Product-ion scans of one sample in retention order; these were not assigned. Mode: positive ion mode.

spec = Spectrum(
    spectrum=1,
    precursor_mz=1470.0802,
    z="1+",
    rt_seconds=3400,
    mass_to_charge=np.array([603.5647, 744.5668, 726.6278, 364.3281, 966.8977, 363.3510, 602.8778, 745.5665, 585.5815, 719.6462, 464.4768]),
    y=np.array([100, 83, 44, 25, 17, 12, 6, 4, 4, 3, 3])
)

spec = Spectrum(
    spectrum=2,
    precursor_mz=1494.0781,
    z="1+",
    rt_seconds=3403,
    mass_to_charge=np.array([768.5491, 760.6910, 603.6503, 750.6147, 734.6513, 627.5930, 744.5538, 726.5623, 734.0179, 732.6918, 364.2837, 748.6581, 994.8907, 392.3420, 761.7477, 749.7596, 775.7230, 774.6681, 720.7360, 1435.2341, 990.8196, 341.3865, 1494.0809, 747.5842, 966.8660, 719.4380, 387.3528, 944.7339]),
    y=np.array([100, 96, 77, 71, 67, 64, 63, 31, 25, 19, 16, 15, 13, 12, 10, 9, 8, 8, 7, 7, 7, 7, 6, 6, 6, 5, 5, 5])
)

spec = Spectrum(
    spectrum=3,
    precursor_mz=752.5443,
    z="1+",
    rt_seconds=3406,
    mass_to_charge=np.array([390.2838, 393.3007, 611.5770, 392.3253, 365.2560, 734.5895, 394.2881, 364.2578, 366.2510, 363.3103, 388.2849, 360.2552, 389.3430, 361.3590, 387.2852, 359.2633, 733.7273, 391.3215]),
    y=np.array([100, 94, 70, 67, 67, 55, 53, 52, 29, 29, 28, 26, 19, 19, 16, 15, 11, 7])
)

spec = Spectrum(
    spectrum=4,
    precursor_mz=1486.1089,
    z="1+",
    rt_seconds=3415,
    mass_to_charge=np.array([768.5708, 718.5838, 627.6213, 577.5790, 782.6407, 901.7286, 951.7687, 1427.0431, 341.3592, 1486.0944, 732.5989]),
    y=np.array([100, 62, 28, 18, 14, 8, 6, 6, 4, 4, 4])
)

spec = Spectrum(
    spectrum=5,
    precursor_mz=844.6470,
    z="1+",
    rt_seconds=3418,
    mass_to_charge=np.array([659.7131, 786.7238, 785.6681, 703.8065, 826.7411, 462.4188, 757.1473, 184.0211, 784.5692, 645.7299, 633.7140, 604.2120, 484.4731]),
    y=np.array([100, 45, 33, 15, 12, 12, 9, 8, 7, 6, 4, 3, 3])
)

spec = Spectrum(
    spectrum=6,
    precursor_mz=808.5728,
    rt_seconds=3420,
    mass_to_charge=np.array([184.0727, 625.5147, 146.9814, 749.5062, 808.5791, 603.5330, 626.5176, 750.5109, 604.5363, 185.0764]),
    y=np.array([100, 47, 31, 29, 18, 14, 13, 9, 4, 3])
)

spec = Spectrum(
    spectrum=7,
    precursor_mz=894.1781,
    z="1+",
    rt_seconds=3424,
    mass_to_charge=np.array([668.9534, 149.0442, 594.9341, 534.9672, 147.0651, 221.0835, 460.9482, 400.9829, 281.0492, 326.9642, 225.0427, 207.0316, 299.0611, 344.9762, 184.0723, 652.9249, 266.9975, 285.0083, 341.0161, 239.0946, 167.0546, 580.8827, 418.9922, 324.9872, 496.4594, 592.9636, 355.0666]),
    y=np.array([100, 84, 83, 58, 47, 42, 42, 29, 25, 18, 15, 13, 13, 13, 11, 11, 11, 9, 9, 7, 6, 6, 4, 3, 3, 3, 3])
)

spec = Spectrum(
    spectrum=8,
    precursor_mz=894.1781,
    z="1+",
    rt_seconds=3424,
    mass_to_charge=np.array([859.1087, 877.1003, 845.1050, 861.1360, 757.0920, 860.3981]),
    y=np.array([100, 40, 36, 12, 9, 3])
)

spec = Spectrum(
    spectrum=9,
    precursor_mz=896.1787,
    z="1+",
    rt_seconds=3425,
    mass_to_charge=np.array([670.9515, 149.0443, 596.9326, 221.0837, 536.9653, 147.0652, 184.0724, 669.9514, 594.9352, 535.9659, 534.9646, 595.9324, 225.0411, 281.0492, 504.3439, 462.9460, 460.9520, 668.9553, 222.0851, 306.0054, 461.9490, 400.9819, 151.0411, 207.9978, 610.9783, 150.0427, 518.3571, 476.9992]),
    y=np.array([100, 75, 61, 38, 37, 36, 27, 22, 19, 17, 17, 16, 16, 15, 13, 13, 12, 11, 10, 10, 8, 8, 8, 7, 7, 7, 7, 7])
)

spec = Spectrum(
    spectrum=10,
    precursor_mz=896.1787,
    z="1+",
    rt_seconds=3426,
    mass_to_charge=np.array([861.1163, 879.1137, 847.1516, 863.1946, 759.0875, 846.2478]),
    y=np.array([100, 44, 32, 12, 7, 4])
)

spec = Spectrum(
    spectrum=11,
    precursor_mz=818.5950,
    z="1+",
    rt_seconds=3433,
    mass_to_charge=np.array([184.0155, 759.6376, 633.6871, 550.4299, 677.7326, 775.6298, 758.7971, 774.6562, 676.7103, 508.4608]),
    y=np.array([100, 52, 23, 16, 10, 9, 6, 5, 4, 3])
)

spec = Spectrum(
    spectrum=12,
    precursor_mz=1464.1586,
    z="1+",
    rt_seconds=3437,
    mass_to_charge=np.array([720.6293, 744.6033, 758.6224, 719.7577, 734.6429, 745.6313, 927.6248, 718.6426, 746.6007, 903.7610, 1405.1930]),
    y=np.array([100, 69, 13, 13, 12, 10, 8, 6, 6, 5, 5])
)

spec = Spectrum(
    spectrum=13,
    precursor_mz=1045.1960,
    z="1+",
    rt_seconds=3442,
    mass_to_charge=np.array([996.1539, 1012.1140, 995.1992, 908.1666, 1011.1420, 1030.0280, 1013.0912, 1028.9481]),
    y=np.array([100, 32, 19, 8, 4, 4, 3, 3])
)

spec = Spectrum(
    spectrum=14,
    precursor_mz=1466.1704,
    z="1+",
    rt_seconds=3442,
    mass_to_charge=np.array([184.0725, 124.9993, 185.0762, 98.9835]),
    y=np.array([100, 12, 10, 4])
)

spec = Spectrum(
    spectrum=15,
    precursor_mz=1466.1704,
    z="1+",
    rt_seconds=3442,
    mass_to_charge=np.array([720.6654, 721.6771, 746.6981, 745.7363, 722.6827, 744.6804, 760.7267, 734.7036, 759.6890, 1407.2220, 735.7065, 929.7156, 928.7443, 758.6697, 903.7211, 904.7866, 736.7037, 747.7067, 905.7515, 927.7556]),
    y=np.array([100, 93, 78, 64, 46, 35, 14, 13, 12, 11, 11, 10, 7, 6, 6, 5, 5, 5, 3, 3])
)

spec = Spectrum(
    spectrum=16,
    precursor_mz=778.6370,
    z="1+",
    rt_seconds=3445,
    mass_to_charge=np.array([184.0727, 186.0771, 185.0764, 187.0804, 637.5101, 389.3029, 164.0078, 124.9991, 462.3340, 146.9813, 490.3643]),
    y=np.array([100, 38, 34, 8, 8, 7, 4, 4, 4, 3, 3])
)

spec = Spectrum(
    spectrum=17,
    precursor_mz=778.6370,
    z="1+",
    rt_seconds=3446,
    mass_to_charge=np.array([637.6062, 390.3080, 389.3450, 760.6546, 392.3214, 393.3342, 184.0147, 391.3060, 593.6282, 387.2922, 735.6172, 394.3391, 185.0153, 386.3007, 186.0160, 719.5224, 523.3975, 490.4769, 416.3439, 579.6072, 388.2869, 497.4722, 623.5695, 462.3965, 491.4273]),
    y=np.array([100, 95, 38, 26, 25, 16, 15, 14, 11, 9, 9, 9, 7, 7, 6, 5, 5, 5, 5, 5, 4, 4, 3, 3, 3])
)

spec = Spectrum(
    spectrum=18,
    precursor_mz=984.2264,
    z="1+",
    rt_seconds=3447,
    mass_to_charge=np.array([389.0508, 967.8471, 388.0781, 537.6622, 966.8906, 950.3024, 329.9888, 390.0789, 934.3076, 448.0908, 329.0345, 449.1913, 769.8551, 687.3572, 424.8563, 925.7783, 758.2570, 490.1624, 823.8379, 707.6160, 406.6505, 788.4681, 941.9588, 712.2321, 745.6873, 725.5288, 538.7164, 503.3226]),
    y=np.array([100, 92, 77, 71, 66, 54, 38, 37, 33, 29, 28, 28, 25, 25, 18, 18, 16, 15, 15, 15, 14, 14, 14, 13, 13, 12, 12, 12])
)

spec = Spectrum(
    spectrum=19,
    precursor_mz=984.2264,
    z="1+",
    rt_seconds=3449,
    mass_to_charge=np.array([388.0306, 390.0321, 184.0733, 328.9586, 103.8506, 930.2933, 595.4862, 147.9376, 342.1131, 136.8361, 660.4022, 668.8156, 500.2628, 280.1508, 528.7617, 310.8143, 322.1273, 266.1701, 358.0605, 358.1004, 469.8221, 177.9377, 146.8856]),
    y=np.array([100, 40, 17, 11, 7, 7, 7, 6, 6, 6, 6, 6, 6, 6, 6, 6, 5, 5, 5, 5, 5, 5, 5])
)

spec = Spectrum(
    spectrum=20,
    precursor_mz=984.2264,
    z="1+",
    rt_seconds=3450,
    mass_to_charge=np.array([388.0793, 966.7936, 768.9375, 949.2083, 390.1345, 768.2383, 965.8737, 800.8057, 711.3790, 329.0243, 448.1482, 873.1741, 503.3337, 980.3196, 924.1312, 429.2251, 489.2068, 727.1987, 796.8628, 728.4307, 537.4818, 706.5367, 924.7966, 445.2651, 507.3662, 769.6282, 535.7390, 787.1606]),
    y=np.array([100, 64, 62, 48, 34, 33, 33, 26, 24, 20, 20, 17, 16, 16, 15, 15, 13, 12, 12, 12, 12, 11, 11, 11, 10, 9, 9, 9])
)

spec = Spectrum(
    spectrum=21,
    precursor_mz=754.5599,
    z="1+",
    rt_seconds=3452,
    mass_to_charge=np.array([365.2762, 364.2805, 366.2667, 390.3442, 711.5508, 736.6218, 391.3308, 613.6134, 389.3427, 695.5742, 735.6306, 267.2544, 266.3152]),
    y=np.array([100, 82, 52, 50, 46, 40, 36, 29, 25, 14, 5, 5, 3])
)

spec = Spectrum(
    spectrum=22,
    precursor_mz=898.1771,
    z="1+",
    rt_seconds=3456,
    mass_to_charge=np.array([881.0107, 791.1379, 775.1099, 790.2479, 849.0255, 879.7194, 838.5770, 774.1274, 881.7108, 863.2129, 773.1939, 789.0388, 865.1108]),
    y=np.array([100, 41, 24, 12, 12, 10, 8, 6, 6, 5, 4, 4, 4])
)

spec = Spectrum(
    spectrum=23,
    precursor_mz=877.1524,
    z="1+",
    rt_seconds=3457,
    mass_to_charge=np.array([184.0725, 796.5040, 613.5052, 146.9815, 789.8856, 737.4909, 136.0170, 633.9859, 274.0792, 167.1730, 137.9337, 641.0486, 247.2994, 459.2237, 347.1133, 215.8951, 270.1712, 215.2125]),
    y=np.array([100, 15, 12, 11, 10, 9, 7, 7, 7, 6, 6, 6, 6, 6, 6, 6, 6, 5])
)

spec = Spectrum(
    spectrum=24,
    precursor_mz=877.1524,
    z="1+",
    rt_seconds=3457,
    mass_to_charge=np.array([796.6801, 772.2523, 819.7292, 788.1403, 860.9221, 846.1844, 771.5842, 184.0762, 790.0535, 860.2502, 679.8022, 859.6465, 577.7036, 692.8088, 818.7446, 776.7166, 518.4037, 536.0288, 777.7367, 684.4039, 817.6479, 790.9613, 758.0598, 492.5337, 787.1603, 843.7083, 815.2778, 693.7512]),
    y=np.array([100, 53, 39, 33, 18, 17, 14, 13, 11, 11, 11, 9, 9, 8, 8, 8, 7, 6, 6, 5, 5, 5, 5, 5, 5, 4, 4, 4])
)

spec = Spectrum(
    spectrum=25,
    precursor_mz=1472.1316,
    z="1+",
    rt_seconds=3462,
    mass_to_charge=np.array([629.7280, 770.8048, 1472.1161, 702.7486, 904.6245, 723.7914, 909.7003, 769.8311, 992.8292, 748.6366, 794.7328, 721.8616, 747.2820, 1428.4641, 564.8236, 1081.7008, 732.8329, 737.8650, 1189.9832, 1411.1285, 1357.9906, 1188.7449, 1454.0708, 339.3959, 725.5913, 750.8035, 903.6882, 908.5258]),
    y=np.array([100, 88, 54, 43, 37, 35, 28, 24, 19, 18, 18, 18, 17, 17, 16, 15, 14, 14, 13, 13, 12, 12, 12, 12, 11, 10, 10, 10])
)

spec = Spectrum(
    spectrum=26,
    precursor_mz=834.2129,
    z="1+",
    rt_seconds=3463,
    mass_to_charge=np.array([355.0684, 281.0499, 341.0165, 223.0629, 285.0085, 299.0604, 184.0726, 266.9980, 359.0269, 651.5297, 429.0865, 225.0422, 146.9813, 207.0313, 371.0995, 149.0443]),
    y=np.array([100, 38, 26, 26, 20, 19, 17, 17, 12, 10, 8, 8, 7, 6, 5, 4])
)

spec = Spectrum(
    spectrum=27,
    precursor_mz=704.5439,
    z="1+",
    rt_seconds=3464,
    mass_to_charge=np.array([365.2777, 364.2860, 366.2588, 686.5994, 340.3023, 339.3039, 341.2857, 685.6374, 391.2813, 390.2788, 392.3017]),
    y=np.array([100, 69, 53, 30, 30, 19, 16, 8, 6, 4, 4])
)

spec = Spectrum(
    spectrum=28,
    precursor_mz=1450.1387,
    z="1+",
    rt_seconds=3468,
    mass_to_charge=np.array([747.6339, 748.5856, 746.6330]),
    y=np.array([100, 71, 57])
)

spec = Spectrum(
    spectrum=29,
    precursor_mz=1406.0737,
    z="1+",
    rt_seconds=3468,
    mass_to_charge=np.array([703.6509, 702.6963, 704.6351, 364.2847, 926.8403, 925.8895, 365.2827, 339.2960, 562.6226, 561.5995, 340.3317, 925.0022, 563.6007, 702.0106, 685.6288, 366.3693, 684.6403]),
    y=np.array([100, 63, 60, 42, 30, 26, 23, 16, 15, 10, 10, 10, 10, 8, 5, 5, 3])
)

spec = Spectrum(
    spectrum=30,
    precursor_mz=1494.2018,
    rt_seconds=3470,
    mass_to_charge=np.array([747.6708, 746.7075, 748.6342, 761.6615, 760.6538, 762.6718, 930.7299, 1435.1548, 931.7140, 929.6843]),
    y=np.array([100, 59, 52, 16, 10, 9, 9, 6, 6, 4])
)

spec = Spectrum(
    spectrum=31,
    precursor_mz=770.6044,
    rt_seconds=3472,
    mass_to_charge=np.array([629.6573, 710.6414, 184.0686, 711.6179, 709.7795, 504.4529, 630.2952]),
    y=np.array([100, 36, 34, 13, 4, 3, 3])
)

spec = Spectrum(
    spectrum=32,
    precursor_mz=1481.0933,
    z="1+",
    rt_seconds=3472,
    mass_to_charge=np.array([747.6725, 734.7479, 746.6637, 735.6360, 721.6107, 761.6982, 720.5892, 760.7302, 778.7461, 748.7484, 918.6890, 733.6589, 1422.2242, 749.7413, 775.8489, 930.8411, 779.6484, 777.6747, 774.8160, 1334.0543, 392.3873, 393.4653, 944.8281, 917.7222, 703.7485, 951.5114, 1335.0898, 763.9382]),
    y=np.array([100, 86, 82, 47, 40, 39, 34, 32, 20, 20, 17, 14, 13, 13, 9, 8, 8, 8, 7, 7, 6, 6, 6, 5, 5, 5, 5, 4])
)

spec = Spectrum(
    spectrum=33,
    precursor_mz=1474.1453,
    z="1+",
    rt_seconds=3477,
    mass_to_charge=np.array([772.6074, 746.5528, 995.8723, 747.5679, 773.5862, 630.4850, 631.5778, 771.6176, 742.7928, 914.7788, 770.8445, 626.6306, 1414.3000, 463.4395, 632.7332, 1431.9398, 346.2428, 744.7407, 1335.9824, 704.7521, 786.7787, 1028.5557, 1371.0272, 839.6498, 1171.6718, 1218.8733, 955.5472, 703.7300]),
    y=np.array([100, 77, 55, 51, 45, 36, 20, 19, 15, 14, 14, 13, 13, 11, 11, 10, 8, 7, 7, 6, 6, 5, 5, 5, 5, 5, 5, 4])
)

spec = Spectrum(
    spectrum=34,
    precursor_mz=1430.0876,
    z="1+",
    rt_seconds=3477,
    mass_to_charge=np.array([339.2879, 340.2914, 390.2752, 95.0848, 265.2519, 364.2603, 279.2679, 391.2769, 135.1164, 93.0694, 121.1003]),
    y=np.array([100, 38, 12, 7, 6, 6, 5, 4, 3, 3, 3])
)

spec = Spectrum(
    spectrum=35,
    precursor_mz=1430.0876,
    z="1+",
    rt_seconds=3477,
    mass_to_charge=np.array([729.6617, 728.7284, 702.6321, 390.2919, 951.8762, 703.6438, 950.9299, 364.2717, 339.2867, 391.3147, 728.0624, 588.5947, 587.6560, 340.3026, 561.6857, 365.2765, 562.6185, 710.6125, 462.3364, 711.6620, 1290.1378, 950.1908, 684.6451]),
    y=np.array([100, 98, 68, 54, 53, 52, 31, 28, 27, 18, 17, 15, 15, 12, 10, 8, 8, 5, 5, 4, 4, 4, 3])
)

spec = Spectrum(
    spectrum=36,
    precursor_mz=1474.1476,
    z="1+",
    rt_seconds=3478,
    mass_to_charge=np.array([772.5850, 746.6121, 771.7321, 994.8422, 630.7214, 770.6528, 629.7375, 1456.2833, 1053.8555, 537.4742, 709.6824, 768.7646, 1263.2783, 1351.1394, 631.5750, 703.7178, 1358.3579, 715.5001, 462.3846, 955.0044, 785.8339, 1113.8545, 798.6664, 925.9133, 913.4521, 730.5933, 750.3207, 740.5728]),
    y=np.array([100, 49, 30, 28, 21, 16, 11, 11, 8, 8, 8, 7, 5, 5, 5, 5, 5, 5, 4, 4, 4, 4, 4, 4, 4, 4, 3, 3])
)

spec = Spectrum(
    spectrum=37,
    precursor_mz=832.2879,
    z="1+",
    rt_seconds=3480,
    mass_to_charge=np.array([184.0726, 355.0685, 281.0506, 341.0167, 649.5165, 146.9817, 149.0442, 299.0582, 359.0252, 415.0334, 223.0632, 185.0771, 266.9957]),
    y=np.array([100, 21, 12, 11, 6, 6, 5, 5, 4, 3, 3, 3, 3])
)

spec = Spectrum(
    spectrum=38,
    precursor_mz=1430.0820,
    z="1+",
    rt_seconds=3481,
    mass_to_charge=np.array([728.5697, 702.5657, 950.7975, 390.2640, 339.2799, 364.2699, 587.5736, 561.5747, 710.5928, 462.4149, 684.6060]),
    y=np.array([100, 60, 41, 33, 18, 17, 14, 10, 4, 3, 3])
)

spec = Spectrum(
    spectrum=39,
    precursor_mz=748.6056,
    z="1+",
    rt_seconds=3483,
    mass_to_charge=np.array([184.0727, 185.0763, 186.0771]),
    y=np.array([100, 25, 10])
)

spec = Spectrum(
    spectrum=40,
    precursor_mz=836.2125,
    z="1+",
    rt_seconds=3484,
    mass_to_charge=np.array([819.1201, 184.0298, 776.5323, 651.6833, 745.3400, 507.2161, 777.6679, 713.2515, 506.2646, 505.1781, 787.2137, 803.2225, 431.2161, 817.5173, 652.5520, 728.7482, 729.3506, 504.2440, 699.1550, 447.2059, 432.1905, 653.6653, 819.9968, 429.2893, 801.2484, 283.1019, 744.4817, 371.1813]),
    y=np.array([100, 38, 34, 34, 16, 13, 11, 9, 9, 9, 8, 7, 7, 7, 7, 7, 6, 5, 5, 4, 4, 4, 4, 4, 4, 3, 3, 3])
)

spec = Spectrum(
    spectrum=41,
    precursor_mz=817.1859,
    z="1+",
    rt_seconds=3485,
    mass_to_charge=np.array([146.9812, 184.0726, 120.9654, 307.2989, 164.0079, 675.5331, 95.0844, 633.5201, 185.0761, 121.1003, 109.1010, 125.0000, 757.5089, 728.9257, 91.0536, 97.0644, 629.5339, 167.9672, 117.0694, 400.9821, 105.0688, 506.9402, 634.5281]),
    y=np.array([100, 66, 25, 18, 14, 12, 9, 7, 6, 5, 5, 5, 4, 4, 4, 4, 4, 3, 3, 3, 3, 3, 3])
)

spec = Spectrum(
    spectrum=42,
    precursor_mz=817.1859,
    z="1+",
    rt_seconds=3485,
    mass_to_charge=np.array([757.5610, 758.5475, 711.1664, 727.1354, 773.5228, 799.0517, 697.0814, 785.1255, 675.5829, 623.0649, 774.6074, 676.6050, 183.9877, 710.3351]),
    y=np.array([100, 48, 47, 20, 17, 14, 13, 13, 13, 11, 8, 7, 5, 3])
)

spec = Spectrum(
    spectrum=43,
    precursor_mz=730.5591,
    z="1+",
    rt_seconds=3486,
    mass_to_charge=np.array([340.2917, 339.2881, 341.2943, 184.0726, 391.2794, 392.2822, 293.3026, 390.2745, 292.2983, 121.1011, 95.0850, 135.1162]),
    y=np.array([100, 60, 55, 29, 15, 8, 8, 7, 5, 4, 4, 3])
)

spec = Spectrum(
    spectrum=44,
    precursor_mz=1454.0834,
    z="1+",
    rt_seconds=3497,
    mass_to_charge=np.array([752.5464, 753.5845, 392.2597, 702.6176, 703.5848, 975.7958, 953.8447, 364.2255, 393.2829, 952.8741, 361.3243, 974.7786, 611.5719, 612.5743, 561.5706, 339.2409, 562.5369, 734.6257, 362.2825, 735.6230, 365.2221]),
    y=np.array([100, 96, 40, 34, 30, 18, 17, 14, 14, 13, 11, 10, 9, 7, 7, 6, 5, 5, 5, 5, 3])
)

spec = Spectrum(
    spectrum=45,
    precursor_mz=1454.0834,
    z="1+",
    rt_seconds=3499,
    mass_to_charge=np.array([752.5899, 702.5859, 392.2609, 952.7633, 974.7397, 751.9747, 611.5585, 364.2264, 361.2315, 561.5514, 734.5466, 339.2431, 701.9501]),
    y=np.array([100, 35, 32, 18, 15, 11, 11, 10, 8, 7, 4, 4, 4])
)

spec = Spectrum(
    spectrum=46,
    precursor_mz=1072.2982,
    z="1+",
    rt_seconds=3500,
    mass_to_charge=np.array([355.0389, 1037.2754, 429.0845, 503.1056, 1036.6406, 280.9927, 371.0906, 341.0527, 445.1207, 577.2371, 266.9521, 1035.3716, 519.1340, 324.9202, 576.6320, 1021.3298, 799.2234, 415.0872, 299.0754, 359.0793]),
    y=np.array([100, 80, 58, 51, 29, 25, 23, 21, 20, 13, 12, 11, 8, 6, 5, 5, 4, 4, 3, 3])
)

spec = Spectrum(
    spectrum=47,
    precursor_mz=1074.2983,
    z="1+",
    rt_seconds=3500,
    mass_to_charge=np.array([1039.2697, 355.0626, 1038.4917, 429.1808, 503.2180, 505.2305, 357.1600, 356.1387, 430.1244, 431.1451, 504.2299, 281.0671, 371.1669, 445.1407, 1037.4481, 341.1012, 283.0344, 372.2255, 342.1097, 577.1742, 579.2493, 447.1495, 800.8416, 343.2515, 446.1848, 282.0562, 1023.2450, 578.2273]),
    y=np.array([100, 47, 35, 35, 27, 26, 25, 22, 20, 19, 19, 16, 14, 12, 12, 11, 11, 10, 9, 8, 8, 8, 7, 7, 7, 6, 5, 4])
)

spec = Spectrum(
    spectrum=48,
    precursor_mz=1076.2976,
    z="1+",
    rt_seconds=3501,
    mass_to_charge=np.array([1041.1855, 357.0883, 355.0804, 505.1461, 356.1408, 431.1055, 430.2616, 429.2115, 1040.1744, 504.1975, 358.0833, 281.0855, 506.2076, 432.1156, 503.1226, 373.1484, 446.1501, 343.0983, 283.0211, 359.0840, 579.2629, 447.1290, 433.2415, 282.0953, 580.3167, 1039.1984, 507.2032, 266.9284]),
    y=np.array([100, 31, 25, 21, 21, 20, 15, 13, 13, 11, 10, 10, 9, 9, 8, 8, 8, 7, 7, 6, 6, 6, 6, 6, 6, 5, 5, 5])
)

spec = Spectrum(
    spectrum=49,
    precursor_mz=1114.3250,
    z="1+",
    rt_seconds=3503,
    mass_to_charge=np.array([746.7971, 745.7001, 744.7387, 1097.9208, 998.0216, 772.7646, 1079.8752, 1002.8375, 1080.6565, 796.8433, 912.8528, 491.2444, 566.8627, 511.1262, 1070.1304, 532.4851, 1027.1091]),
    y=np.array([100, 46, 28, 16, 9, 8, 5, 5, 5, 5, 4, 4, 4, 4, 4, 4, 3])
)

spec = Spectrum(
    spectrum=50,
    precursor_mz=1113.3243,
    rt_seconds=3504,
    mass_to_charge=np.array([1104.1532, 1025.1801, 1003.1073, 863.3634, 1072.0198, 981.2733, 1054.0526, 1052.9829, 1095.1990, 783.6861, 283.3379, 358.4333, 559.6711, 967.2661, 800.4996, 1077.0360, 902.0199, 802.9141, 951.3547, 927.8574, 744.7574, 957.9453, 1097.6571, 526.5161, 770.8818, 731.3855, 319.1154, 530.4547]),
    y=np.array([100, 81, 51, 41, 32, 29, 26, 25, 22, 20, 20, 18, 18, 17, 17, 17, 16, 16, 16, 15, 14, 14, 13, 12, 12, 11, 9, 9])
)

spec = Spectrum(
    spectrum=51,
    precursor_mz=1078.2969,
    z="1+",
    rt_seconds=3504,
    mass_to_charge=np.array([1043.1554, 357.0917, 358.0781, 356.0857, 431.1257, 432.2054, 433.1949, 505.2757, 359.0961, 355.1537, 506.1562, 507.2565, 373.1788, 283.0919, 430.1773, 1043.8832, 374.1667, 1041.6968, 448.2139, 282.1696, 343.0410, 269.0640, 281.1115, 503.2045, 581.3102, 341.1041, 375.1441, 447.1430]),
    y=np.array([100, 26, 19, 17, 15, 15, 12, 12, 12, 11, 11, 10, 9, 7, 7, 6, 6, 6, 6, 6, 6, 6, 6, 5, 5, 5, 4, 4])
)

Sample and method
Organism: Homo sapiens
Acquired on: LTQ Orbitrap Velos
Study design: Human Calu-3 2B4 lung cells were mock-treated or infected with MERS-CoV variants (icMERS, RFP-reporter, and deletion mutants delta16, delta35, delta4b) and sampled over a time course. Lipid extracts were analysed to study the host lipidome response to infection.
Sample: time: 0 hours; treatment: MERS-CoV expressing RFP infection; method: lipidomics, positive mode; material: Calu-3 2B4 cells
Project: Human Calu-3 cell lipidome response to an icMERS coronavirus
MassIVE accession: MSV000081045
